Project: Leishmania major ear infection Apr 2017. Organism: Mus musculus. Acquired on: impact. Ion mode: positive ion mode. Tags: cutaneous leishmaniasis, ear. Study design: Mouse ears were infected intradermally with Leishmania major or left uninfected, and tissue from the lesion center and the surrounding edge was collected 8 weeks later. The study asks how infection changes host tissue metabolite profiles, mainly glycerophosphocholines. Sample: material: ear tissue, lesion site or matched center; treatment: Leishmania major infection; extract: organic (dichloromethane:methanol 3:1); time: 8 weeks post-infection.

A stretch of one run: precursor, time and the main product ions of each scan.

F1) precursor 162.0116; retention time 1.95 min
LARGE: [104.002 133.986 142.990]
SMALL: [97.003 116.981 124.979 135.964 147.000 151.982 152.953]

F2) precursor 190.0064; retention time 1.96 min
LARGE: [84.967]
SMALL: [79.949 81.046 85.977 91.060 102.979 120.989 121.976 123.026 174.975]

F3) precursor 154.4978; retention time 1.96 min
LARGE: [104.004 115.977 133.986 142.990]
SMALL: [97.013 107.006 123.010 124.960 133.958 151.997]

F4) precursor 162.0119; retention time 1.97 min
LARGE: [84.967 104.004 133.985 142.990]
SMALL: [108.965 113.008 115.973 124.981 151.995 152.958]

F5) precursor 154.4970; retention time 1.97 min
LARGE: [133.984 142.990]
SMALL: [94.997 103.968 104.003 126.000 128.992 134.949 135.001 152.958]

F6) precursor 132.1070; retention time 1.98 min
LARGE: [84.966 102.976]
SMALL: [86.077 86.103 94.996 97.001 104.001 106.970 115.975 122.025]

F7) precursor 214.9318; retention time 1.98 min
LARGE: [84.966 102.972 144.988 168.927]
SMALL: [98.998 123.978 130.943 149.022 165.020 170.939]

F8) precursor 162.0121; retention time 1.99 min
LARGE: [84.966 104.002 133.987 142.991]
SMALL: [78.994 85.990 97.002 106.970 124.980 151.996]

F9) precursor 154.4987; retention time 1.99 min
LARGE: [97.013 104.004 124.980 133.985 142.989]
SMALL: [82.034 93.080 94.996 134.955 146.972]

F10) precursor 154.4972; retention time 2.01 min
LARGE: [115.974 124.981 133.985 142.991]
SMALL: [87.000 108.970 118.924 125.967 134.940 152.959]

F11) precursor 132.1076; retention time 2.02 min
LARGE: [84.966 86.102]
SMALL: [78.992 97.964 102.975 103.981 104.001 106.967 113.006 117.027]

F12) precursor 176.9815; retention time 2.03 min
LARGE: [84.968 97.016 102.976 134.997 152.958 176.983]
SMALL: [125.009 134.948 150.959 174.989]

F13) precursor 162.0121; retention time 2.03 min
LARGE: [84.966 104.004 133.986 142.989]
SMALL: [90.958 106.968 115.974 124.981 142.914 152.957]

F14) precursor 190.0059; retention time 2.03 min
LARGE: [84.968 102.979]
SMALL: [87.965 122.976 152.970 158.987 165.014 170.971 174.974 178.780]

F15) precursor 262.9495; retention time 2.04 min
LARGE: [84.967 143.985 200.949 216.943 234.956 244.936]
SMALL: [142.991 144.988 218.963 233.183]

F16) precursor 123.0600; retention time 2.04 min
LARGE: [78.042 80.057 94.997 97.003 97.053 99.002 104.002 111.972 115.973 123.060]

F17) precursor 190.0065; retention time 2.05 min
LARGE: [84.967 102.978 120.985]
SMALL: [84.908 143.998 158.985 165.012 168.924 170.967 174.986]

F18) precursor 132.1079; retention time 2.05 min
LARGE: [84.967]
SMALL: [79.005 85.970 86.103 87.094 95.992 97.015 102.980 115.974 123.030]

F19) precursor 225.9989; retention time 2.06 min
LARGE: [84.966 152.959 174.986 184.973 192.991]
SMALL: [81.021 131.991 136.925 184.108 218.981]

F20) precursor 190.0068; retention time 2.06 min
LARGE: [84.968 102.979]
SMALL: [90.955 95.019 118.949 120.967 145.086 152.953 168.932 170.965]

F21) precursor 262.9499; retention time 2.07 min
LARGE: [214.935 218.956 234.954 236.172 244.938 252.971]
SMALL: [143.995 188.941 216.953 237.016]

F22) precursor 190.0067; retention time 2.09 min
LARGE: [84.967 102.978 170.966]
SMALL: [97.016 120.986 125.962 125.996 144.008 156.970 176.982]

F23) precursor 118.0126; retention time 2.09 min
LARGE: [94.996 104.003]
SMALL: [74.947 78.991 85.991 88.016 97.002 105.998 113.009]

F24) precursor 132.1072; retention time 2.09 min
LARGE: [84.968 102.978 104.003]
SMALL: [86.100 94.995 96.981 105.997 106.972 113.009]

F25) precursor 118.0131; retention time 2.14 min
LARGE: [94.998 104.003 113.005]
SMALL: [78.992 85.993 88.030 97.001 103.924 105.003]

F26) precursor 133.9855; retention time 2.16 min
LARGE: [97.004 104.001 116.937 124.982 133.985]
SMALL: [79.006 107.001 115.974 118.001 118.975]

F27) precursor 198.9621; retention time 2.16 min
LARGE: [84.967 156.966 174.977 176.987]
SMALL: [114.977 125.008 138.958 140.823 175.977 194.996]

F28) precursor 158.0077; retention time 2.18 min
LARGE: [79.005 106.999 115.973 133.986 142.991]
SMALL: [97.010 104.002 124.981 125.006 143.989]

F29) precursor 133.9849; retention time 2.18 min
LARGE: [74.983 84.018 89.000 97.000 97.020 104.004 105.011 106.997 124.981 133.987]

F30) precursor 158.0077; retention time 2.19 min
LARGE: [79.004 97.014 104.002 106.998 125.007 133.985 142.990 143.988]
SMALL: [90.955 134.946]

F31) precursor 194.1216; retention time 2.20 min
LARGE: [107.056 135.049 194.121]
SMALL: [84.087 95.054 105.058]

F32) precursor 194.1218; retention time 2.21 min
LARGE: [107.055 135.049 194.123]
SMALL: [136.055 174.989]

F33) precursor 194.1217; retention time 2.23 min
LARGE: [107.055 135.050 194.121]
SMALL: [84.091 84.965 111.119 113.991 124.984 152.962 168.937]

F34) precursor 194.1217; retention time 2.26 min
LARGE: [84.089 107.054 135.049 194.120]
SMALL: [94.072 95.058 105.073 138.048 149.017 172.033]

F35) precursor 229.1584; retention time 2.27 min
LARGE: [83.060 84.088 86.103 116.078 200.952]
SMALL: [82.083 84.968 113.966 128.943 131.979]

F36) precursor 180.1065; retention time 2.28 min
LARGE: [103.061 120.086]
SMALL: [93.076 104.063 105.051 121.070 121.089]

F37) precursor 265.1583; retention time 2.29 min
LARGE: [84.089 120.086]
SMALL: [79.067 86.105 103.061 121.087 136.934 170.055 170.134 206.060]

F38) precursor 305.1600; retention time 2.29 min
LARGE: [83.066 84.088 86.104 110.076 120.087 130.071 186.168 227.888 263.907 305.157]

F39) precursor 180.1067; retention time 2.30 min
LARGE: [103.061 105.040 120.086]
SMALL: [91.058 93.075 95.057 112.096 119.075 121.071 121.090]

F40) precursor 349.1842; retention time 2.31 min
LARGE: [84.089 86.104 110.077 120.087 349.187]
SMALL: [79.885 82.073 98.065 130.069 271.169]

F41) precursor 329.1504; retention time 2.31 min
LARGE: [84.051 84.087 86.104 91.061 103.063 110.077 119.054 120.086 136.082 229.156]

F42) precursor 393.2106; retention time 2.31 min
LARGE: [84.088 86.104 120.086 393.211]
SMALL: [83.067 95.066 110.079 112.094 129.110 136.079]

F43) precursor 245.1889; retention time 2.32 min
LARGE: [84.089 85.036 86.104 125.005]
SMALL: [86.040 87.108 125.070 135.092 181.024 216.043]

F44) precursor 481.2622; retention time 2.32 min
LARGE: [84.088 86.103 120.087 481.263]
SMALL: [84.051 91.061 98.069 110.076 129.106 136.082]

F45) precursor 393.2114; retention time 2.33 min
LARGE: [84.054 86.104 110.078 393.210]
SMALL: [84.088 111.100 120.087 121.093 129.108 349.095]

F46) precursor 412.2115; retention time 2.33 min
LARGE: [84.052 84.089 86.104 98.990 104.114 125.006 184.076]
SMALL: [110.077 120.085 129.105]

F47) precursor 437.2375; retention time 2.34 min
LARGE: [84.088 86.105 110.078 120.087 129.110 437.236]
SMALL: [84.051 125.004 136.080 184.075]

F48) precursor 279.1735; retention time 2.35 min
LARGE: [86.103 88.029 91.063 103.061 120.086]
SMALL: [84.087 93.077 95.060 146.989 235.952]

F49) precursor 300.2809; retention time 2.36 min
LARGE: [84.087 86.103 120.090 134.076 139.079 140.150 209.157 235.170 275.199 300.281]

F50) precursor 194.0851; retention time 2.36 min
LARGE: [91.061 135.049]
SMALL: [79.061 84.966 105.051 107.050 120.090 127.038 150.095 151.102]

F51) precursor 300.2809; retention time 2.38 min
LARGE: [81.077 83.093 84.087 134.076 140.148 165.092 209.155 235.172 275.202 300.284]

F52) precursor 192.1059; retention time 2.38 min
LARGE: [108.086 149.088 150.097 192.106]
SMALL: [91.060 107.058 107.079 134.064 135.050 174.098]

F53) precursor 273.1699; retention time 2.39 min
LARGE: [252.972 273.171]
SMALL: [84.087 84.967 119.085 127.038 173.106 203.030 205.050 234.956]

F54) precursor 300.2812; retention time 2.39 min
LARGE: [81.077 84.088 85.059 86.104 127.078 140.150 209.154 235.169 275.199 300.277]

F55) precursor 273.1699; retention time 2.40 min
LARGE: [95.093 234.958 273.170]
SMALL: [91.062 95.060 120.088 153.043 206.048 208.088 210.124]

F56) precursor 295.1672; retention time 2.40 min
LARGE: [81.079 84.967 91.063 93.053 95.069 120.085 121.045 137.050 139.056 295.166]

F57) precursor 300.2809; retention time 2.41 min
LARGE: [84.087 85.057 86.105 140.147 153.091 160.092 171.136 209.155 235.165 300.282]

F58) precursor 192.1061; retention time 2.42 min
LARGE: [91.060 108.089 134.067 150.097 192.106]
SMALL: [82.021 106.072 125.026 135.051 164.967]

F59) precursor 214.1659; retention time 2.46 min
LARGE: [75.034 79.027 84.967 95.057 98.077 129.076 133.084 138.999 151.019 193.036]

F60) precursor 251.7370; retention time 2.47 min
LARGE: [81.080 84.086 85.060 127.083 134.077 195.139 209.155 210.128 235.172]
SMALL: [139.078]
